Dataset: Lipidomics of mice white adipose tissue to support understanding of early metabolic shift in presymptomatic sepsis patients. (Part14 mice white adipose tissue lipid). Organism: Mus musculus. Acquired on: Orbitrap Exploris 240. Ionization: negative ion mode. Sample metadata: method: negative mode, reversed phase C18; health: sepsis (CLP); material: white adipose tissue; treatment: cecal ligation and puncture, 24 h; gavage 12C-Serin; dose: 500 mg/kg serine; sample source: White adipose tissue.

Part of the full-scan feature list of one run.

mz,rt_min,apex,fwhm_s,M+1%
497.093,1.44,8.6e5,4,41
608.988,1.44,7.2e5,6,51
509.100,1.44,7.1e5,3,-
657.021,1.44,6.9e5,4,50
203.087,1.44,6.5e5,5,-
583.985,1.44,6.1e5,6,39
674.026,1.44,5.1e5,5,44
590.042,1.44,5.1e5,3,58
645.073,1.44,4.7e5,6,55
487.112,1.44,4.3e5,3,48
544.038,1.44,4.1e5,3,-
623.028,1.44,3.3e5,5,-
1438.271,1.44,2.8e5,4,132
203.074,1.44,2.6e5,5,-
1010.130,1.44,2.5e5,3,-
445.084,1.44,2.5e5,3,-
612.999,1.44,2.4e5,5,-
631.986,1.44,2.2e5,5,-
526.090,1.44,2.1e5,3,-
629.989,1.44,2.1e5,5,-
688.039,1.44,2.0e5,6,-
566.346,1.44,1.6e5,3,-
751.971,1.44,1.4e5,5,-
508.876,1.44,1.2e5,25,-
626.001,1.44,1.2e5,4,-
690.037,1.44,1.1e5,6,-
619.016,1.45,4.9e5,6,52
1021.159,1.45,2.4e5,3,-
665.995,1.45,1.9e5,6,-
882.277,1.45,1.7e5,4,-
365.884,1.45,1.6e5,68,-
627.950,1.45,1.4e5,6,-
489.829,1.45,1.2e5,73,-
590.978,1.46,8.9e5,6,-
664.998,1.46,2.1e5,6,-
255.770,1.46,1.5e5,9,-
621.957,1.47,6.8e5,6,47
614.997,1.48,1.4e5,3,-
611.986,1.48,1.4e5,6,-
485.338,1.49,6.5e5,5,31
